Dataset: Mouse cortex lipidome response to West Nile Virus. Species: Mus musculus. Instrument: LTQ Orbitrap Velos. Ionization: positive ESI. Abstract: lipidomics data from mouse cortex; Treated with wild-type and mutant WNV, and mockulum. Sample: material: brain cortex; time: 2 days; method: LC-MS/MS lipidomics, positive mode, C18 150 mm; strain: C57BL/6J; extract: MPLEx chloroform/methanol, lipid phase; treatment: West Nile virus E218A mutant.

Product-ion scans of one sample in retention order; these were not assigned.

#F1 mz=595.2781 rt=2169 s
strong (>30%): 578.2436 239.1646
medium (5-30%): 577.5959 539.1393 322.0315 576.4827 523.3704
weak (<5%): 549.4249 531.5758 282.3019

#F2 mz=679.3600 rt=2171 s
strong (>30%): 661.3967 662.4307
medium (5-30%): 410.1169 325.3361 194.1252 338.1905 641.6954 354.3185 536.4660 495.3624 594.9181 560.5074 636.7245 582.5087 423.0578 619.3945 436.5134 307.2769 526.9655 615.3357 634.6622 462.4172 617.5008 623.2921 618.4620 404.2826 549.2657 487.7886
weak (<5%): 460.2862 310.2600 202.9249 635.8792 361.0433 594.1562 319.3328 357.1057

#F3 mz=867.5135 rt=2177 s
strong (>30%): 849.5363 385.2990
medium (5-30%): 695.5477 483.3399 808.6268 506.1832 775.5242 850.6199 507.2755 482.3010 769.3105 621.6095 465.2798 782.6340 824.5718 311.1741 780.6066 831.3619 682.6996 481.3523
weak (<5%): 801.9243 293.2140 403.3257 660.3986 681.8480 757.6687 603.6309 799.4830 345.1184 587.3057 726.5608 822.6864 585.7257 835.5714 409.3098 295.2909

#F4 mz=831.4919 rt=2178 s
strong (>30%): 521.2825
medium (5-30%): 695.6555 293.1417 575.4308 367.2931 349.3259 503.3386 563.3202 813.5648 225.1264 211.0841 311.2616 385.2793 549.3596 195.0344 199.1724 197.1052 223.1207 209.0199 237.1639 213.1547
weak (<5%): 183.1133 307.3258 239.2461 267.1365 241.1951 253.2274 331.2766 215.1447 201.1183 265.1471 321.2643 185.1120 187.1137 227.2041 251.2053

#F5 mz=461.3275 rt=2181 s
strong (>30%): 444.3055 443.2694 322.2783 461.3274
medium (5-30%): 378.2372 445.2740 360.2470 207.9913
weak (<5%): 205.9605 408.3683 170.0867 323.3050

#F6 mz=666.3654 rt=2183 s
strong (>30%): 621.3093 509.1844
medium (5-30%): 565.2463 335.1760 279.1138 453.1211 271.2050 433.1526
weak (<5%): 223.0512 215.1427

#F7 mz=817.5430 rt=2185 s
strong (>30%): 632.3046 576.2458
medium (5-30%): 688.4270 817.5312 799.6854 219.1309
weak (<5%): 630.8135 658.8000 676.4816

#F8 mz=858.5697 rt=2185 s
strong (>30%): 207.9973 184.0728 673.5142
medium (5-30%): 120.9657 651.5333 771.4869
weak (<5%): 110.0204 487.2298 341.3006 479.2107 622.1791 699.8564 678.6873 472.8014 468.2242 672.1451 360.9390 559.8007 106.8658 146.9784 277.3206

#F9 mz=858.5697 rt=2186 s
strong (>30%): 673.6050 771.5981
medium (5-30%): 840.5795 651.5867 208.0042 760.5276 662.5918 822.6366 648.5680 814.5070
weak (<5%): 691.5984 402.2778 183.9692 839.7206 574.2697 645.5154 674.4786 815.5499 770.6045 717.5148

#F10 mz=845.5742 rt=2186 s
strong (>30%): 219.1736
medium (5-30%): 184.0728 163.1112 662.4834
weak (<5%): 203.1412 558.9986 237.8971 679.5462 505.3730 173.9171 126.8665 112.1161

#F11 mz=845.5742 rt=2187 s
strong (>30%): 576.3762 632.3389 827.5925
medium (5-30%): 786.4807 802.3737 631.7239 219.1615 785.6548 758.5320 660.7386 688.4091 575.7256 828.4108 721.5447 184.0579 704.4664 809.6160
weak (<5%): 826.6571 817.5397 662.4296 813.6088 799.7010 574.7888 760.2267 465.3245 678.4851 203.1473

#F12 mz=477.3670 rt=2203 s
strong (>30%): 459.3234 460.3198
medium (5-30%): 445.3199 394.3701 388.3613 405.1783 358.3653 441.3791 417.7402 419.3678 416.9927 391.9323 309.2452 396.2512 294.2129 321.2697 333.1855
weak (<5%): 311.8047 433.0380 284.2469 209.1121 253.2461 421.2018 432.2598 375.0692 379.4402 282.2356 323.3236 442.3563 349.3106 228.1563 325.2404 200.0675 341.0985 338.2238 191.1797

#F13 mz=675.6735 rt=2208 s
strong (>30%): 658.4301 619.5583 657.3259 524.1452 631.5404 501.3177 448.1625 591.2195 641.4015 633.7549 342.3002 407.0085 587.6526 253.0920 355.2405 646.8088 639.3839 647.4927 534.5598
medium (5-30%): 601.3925 383.1954 490.5240 281.1154 526.6060 629.4039 590.3067 264.1057 504.2957 543.3497 519.8480 465.3415 557.2475 645.7248 151.1072 617.5876 379.2185

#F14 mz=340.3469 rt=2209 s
strong (>30%): 323.2742 305.2572
weak (<5%): 322.2566 303.2599 256.1774 284.2267 213.1645 255.2102 199.2110 270.2314

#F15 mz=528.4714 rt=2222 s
strong (>30%): 510.3832 511.3497 483.2519 470.2604
medium (5-30%): 423.2773 519.2771 468.2543 465.4274 189.0139 387.2918 400.3718 411.3499 447.4034 455.3691 283.2421 213.1511 395.2563 367.0985 492.1534 381.7530 501.5227 467.2618 451.4242 456.2448 439.4218 170.9882 201.1115 469.2730 353.3793 519.8977 381.1458 247.0010 412.4283 305.1799 426.3448 374.3925

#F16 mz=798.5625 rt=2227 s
strong (>30%): 739.5439
medium (5-30%): 780.5510 657.6112 183.9014 755.6484
weak (<5%): 532.3202 781.3955 789.6760 588.3621 656.9285 458.2173 737.9240 360.2654 766.6283 736.5316 439.3843 381.1485 762.5126

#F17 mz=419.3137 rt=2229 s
strong (>30%): 275.0593 127.0650
medium (5-30%): 293.1519 289.0666 261.0852 85.1086 141.0755
weak (<5%): 71.0927 149.0605 279.0941 307.1532

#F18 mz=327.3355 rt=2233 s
strong (>30%): 98.9841 233.0355 153.0696 251.0467
medium (5-30%): 229.1006 152.0619 215.0246 228.0943 171.0806 109.1011 224.9793 154.0729 234.0385
weak (<5%): 309.0673 215.0708 95.0853 164.9218 229.2354 123.9806 105.0327 230.1049 147.8942 138.8531

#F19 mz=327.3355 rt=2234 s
strong (>30%): 250.9867
medium (5-30%): 309.2684 281.2177 174.9616 267.2375 283.0620 193.1605 265.3109 282.2799
weak (<5%): 133.1218 253.2099 291.2956 310.2898 183.1078 197.1883 155.0547 239.1795 221.1904 171.1671 229.0344 299.3006 177.0327 244.7264

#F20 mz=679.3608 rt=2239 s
strong (>30%): 661.4088 535.5866 621.6963
medium (5-30%): 589.7908 581.5317 522.5175 266.1910 309.2829 397.3452 635.6111 593.9593 487.2859 584.3116 407.2983 532.5351 373.1118 304.2173 367.0975 605.0489 634.3794 284.0999
weak (<5%): 210.2633 562.7609 660.4858 380.4630

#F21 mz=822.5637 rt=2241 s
strong (>30%): 184.0729
medium (5-30%): 681.5032 639.4901 386.1684 604.3312 341.3030
weak (<5%): 663.4884 370.1731 124.9994 219.1749 763.4772 104.1068

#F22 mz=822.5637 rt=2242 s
strong (>30%): 804.5443 604.3868 763.5222 779.5947 724.4728
medium (5-30%): 386.1242 681.6241 766.3823 183.9756 588.4384 639.6265 556.2281 699.7073 341.3467 805.2286 663.5662 786.6643 762.8804 778.5157 735.6270 385.0650 764.5459 772.4969 673.3210
weak (<5%): 518.5101 677.4407 548.2825 482.3556 418.4382 788.5454 488.3157 559.5320 654.5144 769.6693 465.4497 500.4880

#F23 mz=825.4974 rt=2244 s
strong (>30%): 807.6356
medium (5-30%): 751.5677 385.2952 684.4741 749.4695 789.5676 361.3371 733.5819 597.5331 671.5927 769.5630 766.6549 806.7986 293.2245
weak (<5%): 363.3218 764.5802 666.6606 727.7233 311.2152 808.8052 579.5541 767.5112 557.4906 640.5884 287.2490 577.5595 781.4865 463.2035 392.3944 349.3102 599.5188 398.3398 535.3770 615.5285 816.6705 752.3219

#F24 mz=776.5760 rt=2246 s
strong (>30%): 758.7080
medium (5-30%): 678.5035 635.6342 184.0005
weak (<5%): 751.7734 740.9858 185.0571 511.2568 491.2359 438.0532 717.5205 759.5499 560.5410 493.4283 649.2621 666.5787 181.0580 760.1632 385.3678

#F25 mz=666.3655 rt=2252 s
strong (>30%): 621.3089 509.1841
medium (5-30%): 565.2460 279.1138 335.1759 271.2049 453.1212 433.1521
weak (<5%): 223.0511 215.1425

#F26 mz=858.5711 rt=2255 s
strong (>30%): 207.9973 673.5129
medium (5-30%): 184.0727 120.9658 509.2019 651.5313 760.4265 531.1860 771.4876 110.0208
weak (<5%): 549.1904 443.2511 91.0536 95.0857

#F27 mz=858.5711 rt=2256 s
strong (>30%): 673.5930 771.5510 760.5121
medium (5-30%): 651.5918 509.3151 207.9438 799.2595 840.6405
weak (<5%): 761.5681 718.6381 549.3779 773.3478 687.3302 691.6261 531.2576

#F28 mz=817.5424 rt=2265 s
strong (>30%): 799.7755 457.2859 676.5624 481.1565 714.8020 703.5396
medium (5-30%): 781.5327 773.4371 622.5813 607.2682 551.3680 758.1432 650.3880 434.3334 675.7245 492.6794 808.0432 732.0327 365.1075 448.3988 660.1279 603.6199 671.5814 572.5594 800.5660 696.2727 392.2755 467.2610 364.1566 606.5287 789.7043 207.9586 632.5408 667.5295 539.6571 787.4480

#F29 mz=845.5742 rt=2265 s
strong (>30%): 219.1733 163.1110
medium (5-30%): 346.1731 184.0728 662.4816 364.1847
weak (<5%): 203.1411 748.2641 217.1584 544.8237 798.9468 654.6212 112.9413 430.9902 107.0486 165.8289 402.7987 811.3796 528.3475 769.8764 168.1432

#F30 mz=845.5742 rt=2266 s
strong (>30%): 688.3768 632.3015
medium (5-30%): 786.5530 526.1913 470.1969 744.4877 219.0978 827.5146 660.4709
weak (<5%): 576.2972 802.5859

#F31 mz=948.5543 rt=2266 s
strong (>30%): 861.4294 510.2059
medium (5-30%): 511.2071 860.4268 509.2018 862.4332 532.1883 863.4759 533.1896 550.1938
weak (<5%): 764.7523 788.4942 839.4653 859.4078 608.6493 938.6776 708.2325 286.9892 874.5691 718.2615 320.8463 379.2242

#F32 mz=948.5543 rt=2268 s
strong (>30%): 861.5216 860.5411 862.4840
medium (5-30%): 859.6750 619.1902 863.4393 930.6715 620.1984 917.9570 618.3217 890.4860
weak (<5%): 510.3479 931.8558 694.5663 511.5042 678.8068 924.5599 929.5754 684.7026 829.6240 495.3553 754.6326 925.5599 939.4685 916.9774 892.2305 401.3359 688.6898 287.1083

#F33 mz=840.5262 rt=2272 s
strong (>30%): 822.5173 655.5433
medium (5-30%): 699.5192 804.6191 604.3730 622.4315 681.4900 341.3214 753.6608 606.3392 621.4668 633.7007 603.4835 742.6664 781.6337 823.3010 482.2872 663.4905 620.7654 779.5050 403.2713 797.5894
weak (<5%): 588.3804 465.4926 481.0096 183.9789 786.7061 207.9049 451.4200 720.4377 323.2928 592.4683 656.1612 796.7749 500.3078 750.5663

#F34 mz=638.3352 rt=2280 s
strong (>30%): 582.2448 526.1830
medium (5-30%): 525.1774 581.2411 393.0843 337.0213 406.2652 283.2639
weak (<5%): 169.8410 282.0433 164.7958 584.7342 102.0410 450.1893 335.7225 475.1533 371.4326 423.8076 211.0385 520.2757 276.9102

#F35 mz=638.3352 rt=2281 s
strong (>30%): 582.3565
medium (5-30%): 581.4775 620.5864 526.2385 619.7300
weak (<5%): 506.3693 569.8616 561.4529 482.3826 281.2270 595.2739 618.0881 536.4266

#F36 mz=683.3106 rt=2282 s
strong (>30%): 638.4119 666.5858 637.5867 664.5590 585.5117 619.5247 665.6663 563.5995 623.4616 613.4115 283.2883 675.1298 584.4305 386.3365 581.1120 476.9490 362.1882 264.2889
medium (5-30%): 646.5000 561.2111 596.4987 611.6299 640.0138 537.3056 606.2701 627.1247 325.2594 311.0759 297.2950 647.7577 511.2051 515.5255 543.4458 429.4424 273.1331 479.4729

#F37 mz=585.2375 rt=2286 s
strong (>30%): 568.1161
medium (5-30%): 211.1431 339.9807
weak (<5%): 566.4977

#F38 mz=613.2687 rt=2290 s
strong (>30%): 557.1970 262.1702 595.0652 441.3734 527.8892 172.9354 342.1960 476.4796
medium (5-30%): 353.3027 283.1854 549.4844 381.2548 511.1930

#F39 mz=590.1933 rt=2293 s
strong (>30%): 590.1935
medium (5-30%): 133.0857 334.2352
weak (<5%): 126.0020 128.9701 164.0996 328.7111 287.1396 546.8384 328.8905 544.2823 236.9003

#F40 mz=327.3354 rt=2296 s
strong (>30%): 98.9840 233.0356 153.0694 251.0462
medium (5-30%): 229.1009 152.0615 215.0253 228.0933 234.0394 252.0497 154.0730 224.9792 171.0799 215.0702 164.9197
weak (<5%): 95.0849 309.0643 260.7199 128.0565 169.0636 257.8860 151.0983 226.1958 165.0927
